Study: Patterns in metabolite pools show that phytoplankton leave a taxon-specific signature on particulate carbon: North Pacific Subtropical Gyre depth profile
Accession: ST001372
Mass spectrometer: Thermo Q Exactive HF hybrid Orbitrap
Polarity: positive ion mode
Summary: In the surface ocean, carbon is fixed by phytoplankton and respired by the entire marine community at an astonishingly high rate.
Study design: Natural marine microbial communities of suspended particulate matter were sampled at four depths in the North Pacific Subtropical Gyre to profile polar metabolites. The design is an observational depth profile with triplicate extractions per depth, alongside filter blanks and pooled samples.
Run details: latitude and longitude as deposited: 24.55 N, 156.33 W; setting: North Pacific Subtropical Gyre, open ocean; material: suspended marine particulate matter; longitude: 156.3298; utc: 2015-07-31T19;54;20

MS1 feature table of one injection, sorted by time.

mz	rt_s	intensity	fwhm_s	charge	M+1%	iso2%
442.259	356	4.2e5	3	1	29	-
127.039	357	4.8e5	1	-	-	-
94.546	357	2.1e5	12	-	-	-
209.081	357	4.0e5	3	1	13	-
111.021	357	3.7e5	4	-	-	-
552.302	357	1.3e5	9	1	34	-
489.234	357	6.6e4	9	-	-	-
197.065	357	6.1e4	4	-	-	-
529.226	357	5.9e4	8	-	-	-
362.254	357	5.6e4	4	-	-	-
524.271	357	5.5e4	8	-	-	-
232.097	357	1.8e5	3	1	13	-
185.557	357	8.8e4	4	2	18	-
227.175	358	6.5e5	2	2	25	-
498.402	358	5.7e5	2	1	26	-
533.069	358	2.4e5	3	1	16	41
531.072	358	1.8e5	3	1	20	-
470.371	358	1.6e5	2	1	25	-
157.029	358	1.1e5	292	-	-	-
141.047	358	3.4e5	1	1	9	-
145.050	358	2.3e5	1	-	-	-
111.044	358	2.3e5	1	-	-	-
459.352	358	1.7e5	2	1	24	-
109.029	358	1.4e5	2	-	-	-
129.055	358	1.4e5	2	-	-	-
115.039	358	1.1e5	3	-	-	-
126.055	358	6.8e4	1	-	-	-
143.034	358	6.7e4	5	-	-	-
125.024	358	5.3e4	2	-	-	-
123.046	358	1.0e5	7	-	-	-
519.242	359	2.7e5	4	1	24	-
497.260	359	1.5e5	3	1	28	-
514.286	359	5.6e5	3	1	25	5
542.318	359	9.4e4	3	1	25	-
558.809	360	6.1e4	2	2	49	-
216.096	361	5.2e4	13	-	-	-
156.991	361	1.9e5	7	-	-	-
111.021	362	4.0e5	6	-	-	-
123.046	362	1.0e5	3	-	-	-
623.300	362	6.5e4	2	2	52	-
129.055	362	6.2e5	1	-	-	-
109.029	362	6.1e5	1	1	6	3
99.045	362	4.1e5	1	-	-	-
115.039	362	3.2e5	1	-	-	-
123.055	362	3.1e5	2	-	-	-
143.034	362	2.6e5	1	-	-	-
113.060	362	1.9e5	2	-	-	-
126.055	362	1.9e5	1	-	-	-
110.060	362	1.8e5	1	-	-	-
113.024	362	1.7e5	1	-	-	-
124.040	362	1.6e5	2	-	-	-
96.045	362	1.0e5	2	-	-	-
112.076	362	8.7e4	1	-	-	-
98.061	362	8.5e4	2	-	-	-
125.060	362	8.1e4	1	-	-	-
352.166	362	7.6e4	3	1	26	-
154.086	362	7.3e4	2	-	-	-
143.070	362	6.0e4	1	-	-	-
155.070	362	5.7e4	2	-	-	-
95.050	363	6.1e5	11	-	-	-
141.047	363	3.5e5	1	1	12	-
145.050	363	3.1e5	1	-	-	-
231.116	363	7.1e4	2	-	-	-
128.071	363	6.9e4	2	-	-	-
610.344	364	7.1e4	7	1	29	-
330.169	364	5.9e4	2	2	38	-
156.991	364	2.1e5	4	-	-	-
95.050	365	7.1e5	2	-	-	-
111.044	365	1.2e5	1	-	-	-
143.034	365	9.4e4	1	-	-	-
575.804	365	5.5e4	3	2	47	-
188.564	365	1.4e5	34	-	-	-
475.759	365	1.1e5	2	2	46	-
216.095	365	6.7e4	14	-	-	-
111.021	366	3.8e5	1	-	-	-
320.171	366	5.3e4	3	-	-	-
95.050	367	4.9e5	4	-	-	-
188.564	367	1.6e5	5	-	-	-
123.046	368	1.0e5	5	-	-	-
111.021	368	4.2e5	3	-	-	-
133.065	369	8.0e4	5	-	-	-
670.365	369	8.7e4	8	-	-	-
397.189	369	7.4e4	2	-	-	-
145.050	370	6.8e4	2	-	-	-
141.047	370	1.4e5	2	1	13	-
123.046	370	1.0e5	2	-	-	-
188.563	372	1.4e5	6	-	-	-
251.164	372	1.1e5	3	-	-	-
233.154	372	8.1e4	2	-	-	-
123.046	373	1.1e5	3	-	-	-
508.276	373	8.9e4	9	1	27	-
397.147	373	5.1e4	2	-	-	-
156.991	375	3.5e5	6	-	-	-
141.047	375	1.3e5	2	-	-	-
145.050	375	6.0e4	3	-	-	-
467.283	375	5.5e4	2	1	37	-
392.254	375	5.3e4	3	-	-	-
111.021	376	6.9e5	2	-	-	-
170.469	376	9.9e4	2	-	-	-
167.994	377	5.2e4	5	-	-	-
123.046	377	1.1e5	4	-	-	-
173.576	377	1.0e5	3	-	-	-
280.063	377	5.6e4	3	-	-	-
153.062	378	6.0e4	3	-	-	-
264.091	378	5.4e4	3	-	-	-
132.531	379	7.5e5	2	-	-	-
94.547	379	6.2e5	3	-	-	-
303.884	379	5.6e5	2	-	-	-
190.983	379	3.5e5	3	-	-	-
184.986	379	2.8e5	2	-	-	-
111.522	379	2.5e5	2	-	-	-
226.012	379	1.9e5	2	-	-	-
287.397	379	1.8e5	2	-	-	-
115.557	379	1.4e5	3	-	-	-
115.059	379	1.4e5	2	-	-	-
113.017	379	1.4e5	2	-	-	-
90.507	379	1.2e5	3	-	-	-
270.910	379	1.1e5	2	-	-	-
111.519	379	1.1e5	2	-	-	-
115.060	379	1.0e5	3	-	-	-
95.546	379	9.8e4	2	-	-	-
186.981	379	9.7e4	2	-	-	-
131.035	379	9.1e4	2	-	-	-
345.861	379	8.5e4	2	-	-	-
181.072	379	7.8e4	3	-	-	-
200.586	379	7.2e4	3	-	-	-
168.484	379	6.6e4	3	-	-	-
302.886	379	6.5e4	2	-	-	-
149.956	379	6.5e4	2	-	-	-
508.828	379	5.7e4	2	-	-	-
192.062	379	5.1e5	2	1	7	14
181.014	379	1.9e5	3	-	-	-
198.017	379	1.5e5	3	-	-	-
275.889	379	1.4e5	3	-	-	-
197.993	379	1.3e5	21	-	-	-
141.983	379	1.1e5	3	-	-	-
228.933	379	9.2e4	2	-	-	-
137.988	379	8.8e4	12	-	-	-
133.530	379	8.4e4	2	-	-	-
228.007	379	6.1e4	3	-	-	-
266.884	379	6.1e4	2	-	-	-
169.472	379	5.3e4	3	-	-	-
102.536	380	8.1e5	432	-	-	-
171.993	380	7.6e5	25	-	-	-
156.991	380	6.8e5	3	1	3	38
180.073	380	5.1e5	3	2	15	-
170.469	380	4.7e5	2	-	-	-
139.988	380	2.8e5	3	-	-	-
165.068	380	2.7e5	3	-	-	-
141.051	380	2.7e5	3	1	13	13
124.041	380	2.0e5	3	-	-	-
152.036	380	1.7e5	2	-	-	-
132.035	380	1.7e5	3	-	-	-
102.533	380	1.4e5	319	-	-	-
182.033	380	9.9e4	6	-	-	-
215.983	380	8.2e4	3	-	-	-
183.010	380	6.9e4	3	-	-	-
260.001	380	6.2e4	3	-	-	-
262.050	380	5.6e4	3	-	-	-
167.982	380	5.2e4	34	-	-	-
126.006	380	5.6e4	2	-	-	-
188.563	380	1.3e5	7	-	-	-
156.991	381	4.2e5	3	-	-	-
111.021	381	7.5e5	2	-	-	-
95.050	382	3.9e5	11	-	-	-
624.360	382	1.2e5	9	1	29	-
198.149	382	8.6e4	3	-	-	-
216.159	382	8.5e4	3	-	-	-
296.141	382	8.1e4	3	-	-	-
141.047	382	2.5e5	1	-	-	-
129.055	382	2.4e5	1	-	-	-
111.044	382	2.2e5	1	-	-	-
145.050	382	2.0e5	1	-	-	-
99.045	382	1.4e5	1	-	-	-
126.055	382	1.1e5	1	-	-	-
143.034	382	7.4e4	1	-	-	-
171.035	382	5.9e4	236	-	-	-
156.991	384	3.6e5	2	-	-	-
536.307	384	5.8e4	10	-	-	-
127.039	385	2.6e5	1	-	-	-
141.047	385	1.5e5	1	-	-	-
145.050	385	1.0e5	1	-	-	-
622.344	385	8.4e4	9	-	-	-
175.112	386	6.7e4	3	-	-	-
193.122	386	5.1e4	3	-	-	-
156.991	386	4.8e5	2	1	4	-
317.150	386	6.9e4	3	-	-	-
131.035	387	5.8e4	2	-	-	-
623.008	388	7.0e4	3	-	-	-
625.005	388	5.4e4	3	-	-	-
188.563	389	1.5e5	3	-	-	-
95.050	390	3.5e5	2	-	-	-
274.090	390	5.5e4	6	-	-	-
111.541	391	8.5e4	110	-	-	-
156.991	392	2.7e5	2	-	-	-
591.263	392	6.8e5	3	1	27	6
569.281	392	3.4e5	2	1	29	7
614.339	392	2.0e5	2	1	31	-
304.117	392	8.0e4	2	-	-	-
422.209	393	7.8e4	2	1	26	41
95.050	394	4.8e5	3	-	-	-
141.047	394	3.5e5	2	-	-	-
129.055	394	2.6e5	3	-	-	-
145.050	394	2.5e5	2	-	-	-
123.055	394	2.2e5	2	-	-	-
115.039	394	2.0e5	3	-	-	-
218.157	394	1.6e5	57	-	-	-
231.116	394	1.5e5	1	-	-	-
126.055	394	1.4e5	3	-	-	-
104.071	394	9.3e4	3	-	-	-
213.018	394	7.7e4	3	-	-	-
201.150	394	6.9e4	55	-	-	-
132.102	394	6.4e4	2	-	-	-
144.066	394	5.5e4	1	-	-	-
200.147	395	7.2e5	63	-	-	-
111.021	395	5.2e5	4	-	-	-
111.044	395	4.0e5	1	-	-	-
109.029	395	2.2e5	2	1	7	-
143.034	395	1.9e5	1	-	-	-
99.045	395	1.6e5	2	-	-	-
124.040	395	1.2e5	3	-	-	-
113.024	395	1.1e5	1	-	-	-
110.060	395	9.9e4	2	-	-	-
96.045	395	9.4e4	2	-	-	-
128.071	395	7.8e4	3	-	-	-
260.149	395	6.6e4	28	-	-	-
98.061	395	6.3e4	3	-	-	-
125.024	395	6.2e4	4	-	-	-
199.030	397	7.2e4	247	-	-	-
123.046	398	1.2e5	3	-	-	-
94.546	398	1.1e5	5	-	-	-
127.039	398	3.5e5	2	-	-	-
111.021	398	2.6e5	2	-	-	-
131.035	398	5.8e4	4	-	-	-
209.201	398	5.4e4	36	-	-	-
156.991	399	2.7e5	6	-	-	-
141.047	399	2.0e5	2	1	10	-
188.563	400	1.4e5	10	-	-	-
156.991	400	3.1e5	6	-	-	-
303.884	400	6.4e4	2	-	-	-
175.112	401	2.0e5	3	1	10	-
556.297	401	1.3e5	2	1	31	-
561.252	401	6.2e4	2	-	-	-
95.050	401	4.6e5	2	-	-	-
193.122	401	3.8e5	3	1	11	-
123.046	401	1.4e5	11	-	-	-
280.158	401	1.4e5	2	1	13	-
111.021	402	5.2e5	2	-	-	-
94.546	402	1.2e5	7	-	-	-
491.177	402	6.4e4	2	-	-	-
141.047	402	2.2e5	2	1	8	-
145.050	402	1.1e5	2	-	-	-
95.050	403	2.9e5	3	-	-	-
426.241	403	2.0e5	2	1	28	31
770.933	404	1.9e5	3	2	89	-
288.217	404	8.2e4	3	-	-	-
706.904	404	6.2e4	3	2	89	-
281.138	404	1.2e5	3	1	17	-
754.423	404	7.2e4	8	1	34	-
131.035	405	5.7e4	5	-	-	-
111.021	405	5.6e5	2	-	-	-
156.991	405	2.5e5	3	-	-	-
95.050	407	5.1e5	24	-	-	-
127.039	407	3.1e5	1	-	-	-
141.047	407	1.9e5	1	-	-	-
145.050	407	8.9e4	2	-	-	-
171.138	407	5.9e4	3	-	-	-
143.034	407	5.6e4	2	-	-	-
111.021	407	4.6e5	4	-	-	-
94.546	408	1.1e5	5	-	-	-
156.991	410	2.0e5	4	-	-	-
291.159	410	5.3e4	4	-	-	-
127.039	410	3.0e5	1	-	-	-
195.123	410	2.5e5	24	-	-	-
141.047	410	1.7e5	1	-	-	-
231.116	410	1.2e5	1	-	-	-
442.338	410	8.1e4	10	-	-	-
143.034	410	7.0e4	2	-	-	-
123.046	411	1.4e5	7	-	-	-
216.096	412	6.4e4	24	-	-	-
156.991	412	1.9e5	1	-	-	-
188.564	413	1.7e5	7	-	-	-
426.249	413	5.5e4	2	-	-	-
302.212	413	1.6e5	3	-	-	-
156.991	414	1.8e5	3	-	-	-
216.096	414	6.8e4	10	-	-	-
133.084	414	5.7e4	2	-	-	-
134.090	414	6.8e4	3	-	-	-
301.179	414	5.8e4	3	-	-	-
131.035	414	5.2e4	2	-	-	-
111.021	415	3.7e5	9	-	-	-
188.564	415	1.5e5	4	-	-	-
340.260	416	3.1e5	2	2	34	-
605.298	416	9.5e4	2	1	36	-
679.512	416	8.9e4	3	1	47	-
342.228	417	9.2e4	4	1	22	-
289.180	417	8.0e4	4	1	25	-
261.110	417	5.9e4	3	-	-	-
396.802	418	7.6e4	2	2	59	-
131.035	419	5.8e4	3	-	-	-
127.039	419	2.5e5	1	-	-	-
141.047	419	1.8e5	1	-	-	-
513.325	420	1.2e5	3	1	35	-
339.217	420	6.6e4	2	-	-	-
321.206	421	6.7e4	3	-	-	-
131.035	421	6.5e4	4	-	-	-
241.104	421	2.1e5	3	1	14	32
658.329	421	7.6e4	4	1	37	-
338.091	422	1.6e5	4	-	-	-
373.128	422	7.9e4	3	-	-	-
192.138	422	6.4e4	3	-	-	-
127.039	422	4.1e5	1	-	-	-
141.047	422	3.4e5	1	-	-	-
145.050	422	1.5e5	2	-	-	-
127.050	422	1.0e5	4	-	-	-
111.044	422	8.8e4	1	-	-	-
216.096	422	6.2e4	6	-	-	-
161.096	422	5.8e4	4	-	-	-
189.091	423	7.6e4	3	-	-	-
261.110	424	9.6e4	3	-	-	-
231.116	425	9.6e4	1	-	-	-
239.128	425	9.5e4	2	-	-	-
104.071	425	9.0e4	3	-	-	-
163.075	425	7.2e4	4	-	-	-
145.050	425	8.5e4	2	-	-	-
216.095	425	5.5e4	4	-	-	-
131.035	426	6.6e4	4	-	-	-
127.039	426	3.2e5	1	-	-	-
129.055	426	5.6e4	2	-	-	-
198.011	427	2.2e5	395	1	7	-
156.991	427	1.9e5	3	-	-	-
407.207	427	8.5e4	3	1	25	-
127.039	428	3.5e5	2	-	-	-
141.047	428	2.0e5	1	-	-	-
126.055	428	7.5e4	1	-	-	-
132.102	428	5.9e4	2	-	-	-
148.106	428	5.7e4	3	-	-	-
223.138	428	6.4e4	2	-	-	-
123.046	429	1.5e5	15	-	-	-
131.035	429	8.2e4	4	-	-	-
344.243	430	9.8e4	6	1	24	-
156.991	430	1.6e5	3	-	-	-
291.196	430	1.0e5	5	-	-	-
273.185	430	5.9e4	5	-	-	-
127.039	431	4.0e5	1	-	-	-
637.308	432	7.0e5	3	1	35	7
557.351	432	1.4e5	2	1	36	-
453.344	432	8.7e4	2	2	50	-
682.366	432	5.1e4	3	-	-	-
253.143	432	5.2e4	3	-	-	-
230.175	433	1.8e5	2	1	13	-
156.991	433	1.6e5	2	-	-	-
412.291	433	7.0e4	10	-	-	-
131.035	433	5.7e4	3	-	-	-
189.589	433	5.4e4	3	-	-	-
195.123	433	1.4e5	3	-	-	-
212.165	433	1.2e5	2	-	-	-
141.047	434	1.7e5	1	-	-	-
145.050	434	7.9e4	1	-	-	-
181.122	434	5.6e4	11	-	-	-
111.021	434	5.7e5	25	-	-	-
156.991	434	1.9e5	7	-	-	-
131.035	435	6.0e4	2	-	-	-
419.206	436	5.4e4	3	-	-	-
127.039	436	2.9e5	1	-	-	-
195.123	436	2.2e5	5	-	-	-
141.047	436	1.6e5	1	-	-	-
143.034	436	7.5e4	2	-	-	-
287.141	436	6.0e4	4	-	-	-
127.039	437	4.0e5	1	-	-	-
141.047	437	2.8e5	1	-	-	-
145.050	437	1.2e5	1	-	-	-
126.055	437	8.1e4	1	-	-	-
105.043	437	7.7e4	1	-	-	-
111.044	437	6.5e4	3	-	-	-
188.563	438	1.6e5	21	-	-	-
123.046	438	1.5e5	10	-	-	-
263.128	439	1.7e5	3	1	16	-
281.138	439	1.4e5	3	1	18	-
326.196	439	1.1e5	3	1	22	-
303.120	439	7.2e4	2	-	-	-
131.035	439	6.7e4	3	-	-	-
245.117	439	5.4e4	3	-	-	-
201.073	439	5.1e4	5	-	-	-
185.115	439	3.4e5	26	1	10	-
188.564	439	2.1e5	15	-	-	-
274.090	439	9.0e4	8	-	-	-
403.212	439	5.1e4	3	-	-	-
421.222	439	1.4e5	3	1	26	-
342.264	439	1.1e5	2	1	21	-
195.123	440	1.8e5	2	-	-	-
231.116	440	1.2e5	2	-	-	-
180.159	440	8.6e4	12	-	-	-
213.160	440	5.2e4	25	-	-	-
216.096	441	6.4e4	17	-	-	-
131.035	441	6.2e4	5	-	-	-
191.107	442	7.2e4	4	-	-	-
95.050	442	6.4e5	17	-	-	-
127.039	442	3.8e5	1	-	-	-
141.047	442	3.4e5	1	-	-	-
